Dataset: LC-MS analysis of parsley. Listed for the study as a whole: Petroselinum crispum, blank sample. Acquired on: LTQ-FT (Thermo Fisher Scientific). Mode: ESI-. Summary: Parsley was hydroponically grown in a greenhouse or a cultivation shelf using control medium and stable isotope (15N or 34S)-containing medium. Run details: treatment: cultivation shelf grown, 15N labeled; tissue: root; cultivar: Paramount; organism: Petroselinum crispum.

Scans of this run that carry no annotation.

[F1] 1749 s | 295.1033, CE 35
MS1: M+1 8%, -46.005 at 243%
| mass | INTENSITY |
| --- | --- |
| 117.0127 | 7 |
| 128.0074 | 4 |
| 138.9680 | 6 |
| 156.9084 | 14 |
| 164.9691 | 18 |
| 181.1011 | 10 |
| 183.0893 | 4 |
| 191.0811 | 4 |
| 207.1966 | 37 |
| 223.0693 | 12 |
| 235.0504 | 48 |
| 247.1442 | 14 |
| 249.2172 | 35 |
| 251.0561 | 100 |
| 275.2469 | 24 |
| 277.1805 | 29 |
| 279.1619 | 5 |
| 291.0917 | 15 |

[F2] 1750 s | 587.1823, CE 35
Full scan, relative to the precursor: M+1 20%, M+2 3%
| mass | INTENSITY |
| --- | --- |
| 180.8078 | 8 |
| 233.0140 | 8 |
| 249.0759 | 23 |
| 251.2136 | 7 |
| 275.1505 | 8 |
| 309.2270 | 9 |
| 351.0771 | 21 |
| 382.0388 | 7 |
| 383.1375 | 43 |
| 395.2966 | 25 |
| 407.2789 | 100 |
| 472.2513 | 10 |
| 483.4633 | 19 |
| 503.0767 | 36 |
| 507.1158 | 8 |
| 509.0118 | 7 |
| 543.1754 | 12 |
| 545.2288 | 41 |
| 546.2935 | 21 |
| 569.0966 | 16 |
| 571.3218 | 17 |
| 573.0236 | 29 |

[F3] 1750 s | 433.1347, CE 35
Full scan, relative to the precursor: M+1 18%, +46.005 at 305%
| mass | INTENSITY |
| --- | --- |
| 124.0776 | 2 |
| 139.0117 | 12 |
| 148.9966 | 1 |
| 158.9970 | 2 |
| 161.0175 | 29 |
| 179.0795 | 1 |
| 180.9999 | 3 |
| 193.1175 | 2 |
| 223.1074 | 3 |
| 293.0698 | 2 |
| 301.1287 | 100 |
| 347.2023 | 8 |
| 415.2512 | 2 |

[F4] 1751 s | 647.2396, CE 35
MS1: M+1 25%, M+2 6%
| mass | INTENSITY |
| --- | --- |
| 206.9016 | 5 |
| 221.2523 | 3 |
| 249.0077 | 36 |
| 292.7688 | 19 |
| 353.2438 | 100 |
| 395.1746 | 1 |
| 401.4225 | 4 |
| 416.7479 | 4 |
| 424.1951 | 2 |
| 452.3656 | 2 |
| 465.1124 | 3 |
| 506.1570 | 2 |
| 507.4126 | 3 |
| 509.2139 | 2 |
| 533.5168 | 2 |
| 549.2249 | 2 |
| 555.1851 | 3 |
| 559.0646 | 3 |
| 573.4240 | 3 |
| 585.2761 | 5 |
| 601.2258 | 8 |
| 603.2972 | 2 |

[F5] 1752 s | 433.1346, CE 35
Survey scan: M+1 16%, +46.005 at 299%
| mass | INTENSITY |
| --- | --- |
| 124.0311 | 2 |
| 139.0517 | 12 |
| 158.8987 | 2 |
| 161.0258 | 28 |
| 181.0450 | 2 |
| 193.1459 | 2 |
| 223.0459 | 4 |
| 271.2222 | 2 |
| 283.0302 | 1 |
| 293.1294 | 2 |
| 301.1923 | 100 |
| 313.0763 | 1 |
| 347.1176 | 8 |
| 387.1266 | 1 |
| 389.1198 | 1 |
| 414.0539 | 2 |
| 415.1890 | 2 |

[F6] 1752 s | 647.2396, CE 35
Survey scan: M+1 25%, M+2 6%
| mass | INTENSITY |
| --- | --- |
| 249.0670 | 34 |
| 266.1708 | 10 |
| 353.1498 | 100 |
| 354.2396 | 67 |
| 363.0912 | 21 |
| 377.1862 | 17 |
| 381.3643 | 28 |
| 405.6687 | 12 |
| 486.2677 | 10 |
| 490.2484 | 24 |
| 499.7896 | 30 |
| 509.2281 | 41 |
| 538.0380 | 33 |
| 539.2712 | 20 |
| 556.4084 | 34 |
| 562.4044 | 62 |
| 576.9609 | 21 |
| 602.3016 | 30 |
| 604.5321 | 13 |
| 616.7607 | 51 |
| 626.5827 | 39 |
| 631.3018 | 26 |

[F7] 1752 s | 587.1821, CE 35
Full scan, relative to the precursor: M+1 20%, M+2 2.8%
| mass | INTENSITY |
| --- | --- |
| 209.1638 | 11 |
| 291.3624 | 11 |
| 293.0215 | 48 |
| 295.1653 | 57 |
| 331.1349 | 28 |
| 345.2150 | 47 |
| 375.1192 | 17 |
| 388.1235 | 32 |
| 409.1140 | 29 |
| 415.2307 | 27 |
| 473.0812 | 15 |
| 481.0970 | 53 |
| 493.5470 | 13 |
| 496.4210 | 32 |
| 503.1954 | 100 |
| 510.0098 | 42 |
| 537.5718 | 13 |
| 543.0068 | 71 |
| 545.2486 | 55 |
| 558.3159 | 10 |
| 567.2950 | 12 |
| 571.2971 | 20 |

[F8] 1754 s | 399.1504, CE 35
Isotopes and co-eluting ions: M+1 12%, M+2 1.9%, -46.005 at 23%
| mass | INTENSITY |
| --- | --- |
| 353.1985 | 100 |

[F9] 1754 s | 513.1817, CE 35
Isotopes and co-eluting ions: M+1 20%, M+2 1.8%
| mass | INTENSITY |
| --- | --- |
| 170.9892 | 2 |
| 189.0336 | 21 |
| 231.1513 | 4 |
| 261.1443 | 9 |
| 291.1016 | 26 |
| 333.0860 | 1 |
| 341.1233 | 2 |
| 351.2128 | 100 |
| 373.1384 | 27 |
| 423.1694 | 1 |
| 469.3730 | 1 |
| 495.2714 | 1 |

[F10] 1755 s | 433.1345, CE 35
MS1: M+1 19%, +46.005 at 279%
| mass | INTENSITY |
| --- | --- |
| 124.0014 | 3 |
| 139.0334 | 14 |
| 142.9853 | 1 |
| 158.8520 | 2 |
| 161.0457 | 26 |
| 166.0651 | 1 |
| 178.9661 | 2 |
| 180.8347 | 3 |
| 193.0641 | 3 |
| 223.0923 | 4 |
| 283.1165 | 1 |
| 301.1223 | 100 |
| 313.2140 | 3 |
| 347.2021 | 11 |
| 370.6874 | 1 |
| 387.1642 | 2 |
| 415.2558 | 3 |

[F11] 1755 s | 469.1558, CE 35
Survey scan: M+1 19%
| mass | INTENSITY |
| --- | --- |
| 144.9857 | 37 |
| 161.0166 | 2 |
| 169.0716 | 2 |
| 199.0607 | 1 |
| 217.0768 | 4 |
| 247.0617 | 31 |
| 307.1326 | 100 |
| 319.2403 | 1 |
| 341.2255 | 6 |
| 347.3721 | 1 |
| 423.1844 | 8 |
| 425.2115 | 6 |
| 433.2973 | 44 |
| 451.2978 | 2 |

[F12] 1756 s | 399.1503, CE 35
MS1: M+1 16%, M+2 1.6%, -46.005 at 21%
| mass | INTENSITY |
| --- | --- |
| 353.2906 | 100 |

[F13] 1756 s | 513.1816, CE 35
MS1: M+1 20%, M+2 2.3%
| mass | INTENSITY |
| --- | --- |
| 171.0695 | 1 |
| 189.1033 | 21 |
| 225.0465 | 1 |
| 231.0885 | 3 |
| 261.0058 | 5 |
| 291.1708 | 29 |
| 341.1757 | 3 |
| 351.2274 | 100 |
| 373.1514 | 31 |
| 423.1517 | 2 |
| 441.2717 | 2 |
| 466.8992 | 1 |
| 469.3754 | 2 |
| 495.3193 | 1 |

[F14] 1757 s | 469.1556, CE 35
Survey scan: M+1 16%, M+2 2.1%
| mass | INTENSITY |
| --- | --- |
| 144.9924 | 34 |
| 161.0192 | 2 |
| 169.0344 | 1 |
| 217.0494 | 8 |
| 247.0405 | 24 |
| 307.0784 | 100 |
| 341.2151 | 6 |
| 422.3884 | 1 |
| 423.1925 | 6 |
| 425.1094 | 8 |
| 433.1826 | 30 |

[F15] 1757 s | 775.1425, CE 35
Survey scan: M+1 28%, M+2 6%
| mass | INTENSITY |
| --- | --- |
| 345.0291 | 3 |
| 411.1927 | 6 |
| 433.0543 | 3 |
| 465.1989 | 4 |
| 523.1434 | 4 |
| 541.3260 | 5 |
| 579.2604 | 9 |
| 593.2387 | 6 |
| 611.1912 | 13 |
| 621.1657 | 3 |
| 627.0054 | 8 |
| 645.2305 | 24 |
| 657.2820 | 3 |
| 679.2773 | 8 |
| 691.3967 | 8 |
| 697.3251 | 8 |
| 705.1870 | 6 |
| 709.2656 | 11 |
| 723.3104 | 42 |
| 739.1782 | 7 |
| 741.2077 | 56 |
| 757.3132 | 100 |

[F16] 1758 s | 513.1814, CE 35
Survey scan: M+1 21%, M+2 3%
| mass | INTENSITY |
| --- | --- |
| 161.1396 | 3 |
| 171.1130 | 1 |
| 189.1185 | 22 |
| 225.1553 | 3 |
| 230.9942 | 4 |
| 261.0894 | 6 |
| 291.1785 | 28 |
| 293.1189 | 1 |
| 341.1854 | 5 |
| 351.2052 | 100 |
| 373.1351 | 43 |
| 374.1614 | 2 |
| 381.2396 | 2 |
| 395.4365 | 1 |
| 423.3346 | 3 |
| 441.2824 | 2 |
| 469.3858 | 2 |
| 495.3380 | 2 |

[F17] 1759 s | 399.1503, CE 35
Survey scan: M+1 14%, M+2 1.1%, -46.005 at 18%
| mass | INTENSITY |
| --- | --- |
| 219.1909 | 2 |
| 237.1078 | 2 |
| 353.1931 | 100 |

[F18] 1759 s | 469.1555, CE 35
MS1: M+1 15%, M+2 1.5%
| mass | INTENSITY |
| --- | --- |
| 145.0384 | 34 |
| 160.8824 | 2 |
| 169.0988 | 2 |
| 217.0225 | 7 |
| 247.0887 | 30 |
| 288.9941 | 2 |
| 307.1799 | 100 |
| 341.2685 | 5 |
| 423.2095 | 9 |
| 424.3510 | 2 |
| 425.2375 | 11 |
| 433.3502 | 20 |
| 451.3651 | 4 |

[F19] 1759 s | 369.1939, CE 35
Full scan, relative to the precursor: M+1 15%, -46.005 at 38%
| mass | INTENSITY |
| --- | --- |
| 120.9471 | 37 |
| 160.9505 | 5 |
| 162.0797 | 4 |
| 162.9657 | 4 |
| 186.9894 | 4 |
| 189.0821 | 8 |
| 205.1805 | 3 |
| 207.0606 | 55 |
| 220.1077 | 3 |
| 225.1690 | 2 |
| 276.9063 | 4 |
| 279.1158 | 15 |
| 281.0315 | 10 |
| 305.3235 | 5 |
| 307.3600 | 5 |
| 309.0876 | 17 |
| 323.1124 | 100 |
| 325.1406 | 10 |
| 337.3155 | 3 |
| 340.9527 | 2 |
| 351.2286 | 10 |
| 359.9356 | 7 |

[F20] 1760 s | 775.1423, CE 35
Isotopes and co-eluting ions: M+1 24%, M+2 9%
| mass | INTENSITY |
| --- | --- |
| 433.3031 | 4 |
| 491.2382 | 4 |
| 523.2044 | 10 |
| 541.1826 | 5 |
| 579.3660 | 6 |
| 595.3083 | 4 |
| 611.1852 | 16 |
| 613.4374 | 4 |
| 621.2285 | 5 |
| 645.2007 | 31 |
| 665.3031 | 10 |
| 675.4300 | 4 |
| 679.1374 | 6 |
| 691.2641 | 6 |
| 697.3731 | 8 |
| 699.3752 | 4 |
| 705.2923 | 5 |
| 709.2584 | 15 |
| 723.1373 | 48 |
| 739.1653 | 8 |
| 741.3527 | 59 |
| 757.3224 | 100 |

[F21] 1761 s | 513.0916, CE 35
| mass | INTENSITY |
| --- | --- |
| 160.9981 | 3 |
| 171.0214 | 2 |
| 189.0559 | 22 |
| 213.1684 | 1 |
| 219.1484 | 1 |
| 225.0304 | 4 |
| 231.1806 | 4 |
| 240.0852 | 1 |
| 261.0991 | 8 |
| 291.1495 | 26 |
| 293.2023 | 2 |
| 341.3406 | 3 |
| 351.1638 | 100 |
| 373.1378 | 81 |
| 374.2170 | 2 |
| 381.3654 | 2 |
| 395.2327 | 1 |
| 423.2043 | 3 |
| 441.3382 | 4 |
| 467.3473 | 2 |
| 469.2455 | 3 |
| 495.2488 | 2 |

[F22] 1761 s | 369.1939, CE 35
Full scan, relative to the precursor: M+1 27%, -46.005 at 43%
| mass | INTENSITY |
| --- | --- |
| 120.9062 | 33 |
| 163.0388 | 8 |
| 187.0023 | 3 |
| 189.0169 | 5 |
| 204.9620 | 2 |
| 207.1000 | 100 |
| 233.1487 | 2 |
| 253.2521 | 2 |
| 261.2476 | 5 |
| 269.2794 | 2 |
| 279.0699 | 6 |
| 281.0790 | 4 |
| 291.1335 | 2 |
| 297.2869 | 3 |
| 305.3263 | 5 |
| 306.1686 | 9 |
| 307.2131 | 3 |
| 309.0529 | 21 |
| 323.2501 | 89 |
| 325.0999 | 9 |
| 330.1111 | 3 |
| 351.2305 | 43 |

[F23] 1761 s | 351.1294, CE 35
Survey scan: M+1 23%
| mass | INTENSITY |
| --- | --- |
| 112.8556 | 3 |
| 127.0884 | 15 |
| 129.0783 | 2 |
| 143.0883 | 2 |
| 160.9729 | 1 |
| 171.0165 | 33 |
| 179.1103 | 1 |
| 187.0280 | 1 |
| 189.0314 | 99 |
| 231.1740 | 10 |
| 261.1122 | 28 |
| 291.1209 | 100 |
| 305.1454 | 5 |
| 307.0507 | 4 |
| 321.3254 | 2 |
| 333.2369 | 5 |

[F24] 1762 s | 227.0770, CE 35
| mass | INTENSITY |
| --- | --- |
| 112.8847 | 1 |
| 165.0665 | 2 |
| 181.0220 | 100 |
| 183.0414 | 74 |
| 209.0713 | 2 |
| 211.0322 | 2 |

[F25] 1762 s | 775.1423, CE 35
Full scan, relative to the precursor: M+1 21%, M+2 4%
| mass | INTENSITY |
| --- | --- |
| 410.9652 | 4 |
| 465.3158 | 4 |
| 483.2686 | 5 |
| 491.1337 | 4 |
| 505.1094 | 5 |
| 541.3363 | 6 |
| 579.1395 | 11 |
| 593.3696 | 6 |
| 611.2601 | 21 |
| 627.1984 | 6 |
| 645.2713 | 42 |
| 653.2417 | 8 |
| 679.3124 | 6 |
| 691.3712 | 10 |
| 697.3286 | 12 |
| 709.3074 | 10 |
| 723.3058 | 60 |
| 739.3161 | 4 |
| 740.1821 | 5 |
| 741.3211 | 67 |
| 756.7676 | 43 |
| 757.3760 | 100 |

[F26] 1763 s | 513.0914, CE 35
| mass | INTENSITY |
| --- | --- |
| 160.9320 | 2 |
| 170.9738 | 2 |
| 189.1367 | 17 |
| 218.9576 | 1 |
| 225.0129 | 4 |
| 231.0803 | 3 |
| 240.2400 | 1 |
| 261.0273 | 4 |
| 291.2001 | 24 |
| 309.1527 | 1 |
| 341.1786 | 3 |
| 351.1277 | 85 |
| 373.1422 | 100 |
| 374.1244 | 2 |
| 381.3887 | 2 |
| 423.2832 | 3 |
| 433.2095 | 2 |
| 441.1827 | 4 |
| 469.2767 | 3 |
| 495.3516 | 3 |
| 498.0974 | 1 |

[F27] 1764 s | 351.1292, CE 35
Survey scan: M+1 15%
| mass | INTENSITY |
| --- | --- |
| 127.0587 | 10 |
| 129.0169 | 2 |
| 142.8795 | 1 |
| 160.9410 | 2 |
| 170.9594 | 25 |
| 189.0813 | 93 |
| 231.0549 | 10 |
| 261.0508 | 28 |
| 291.0771 | 100 |
| 305.0354 | 2 |
| 306.8522 | 2 |
| 321.1008 | 2 |
| 333.0443 | 7 |

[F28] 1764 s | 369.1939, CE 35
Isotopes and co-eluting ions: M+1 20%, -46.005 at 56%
| mass | INTENSITY |
| --- | --- |
| 120.9327 | 14 |
| 160.9909 | 11 |
| 162.9890 | 6 |
| 188.9377 | 8 |
| 205.1082 | 3 |
| 207.0250 | 85 |
| 220.8847 | 6 |
| 223.1178 | 4 |
| 239.0588 | 4 |
| 271.2621 | 5 |
| 279.0175 | 5 |
| 280.9236 | 6 |
| 283.0287 | 5 |
| 293.1979 | 3 |
| 301.1359 | 3 |
| 305.3368 | 10 |
| 306.2712 | 4 |
| 307.1568 | 3 |
| 309.0814 | 11 |
| 323.1920 | 100 |
| 325.1738 | 10 |
| 351.0866 | 18 |

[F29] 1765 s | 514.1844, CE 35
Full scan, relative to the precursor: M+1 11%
| mass | INTENSITY |
| --- | --- |
| 160.9121 | 2 |
| 189.0454 | 11 |
| 189.9774 | 6 |
| 224.9506 | 4 |
| 225.8837 | 5 |
| 231.1039 | 2 |
| 241.0308 | 4 |
| 261.0157 | 4 |
| 262.1008 | 2 |
| 291.1231 | 12 |
| 292.2166 | 15 |
| 351.2521 | 39 |
| 352.2009 | 56 |
| 373.1730 | 50 |
| 374.1299 | 100 |
| 375.1494 | 18 |
| 424.3434 | 4 |
| 425.2956 | 2 |
| 468.3068 | 3 |
| 470.1882 | 4 |
| 496.2026 | 3 |
| 499.1447 | 2 |

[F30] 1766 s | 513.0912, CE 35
| mass | INTENSITY |
| --- | --- |
| 189.0884 | 8 |
| 225.1021 | 3 |
| 231.2282 | 2 |
| 240.1273 | 1 |
| 241.0526 | 2 |
| 261.0945 | 3 |
| 291.1207 | 13 |
| 341.2661 | 2 |
| 351.2406 | 44 |
| 373.1873 | 100 |
| 381.3466 | 1 |
| 423.1863 | 2 |
| 441.2778 | 2 |
| 469.2123 | 4 |
| 495.2042 | 1 |
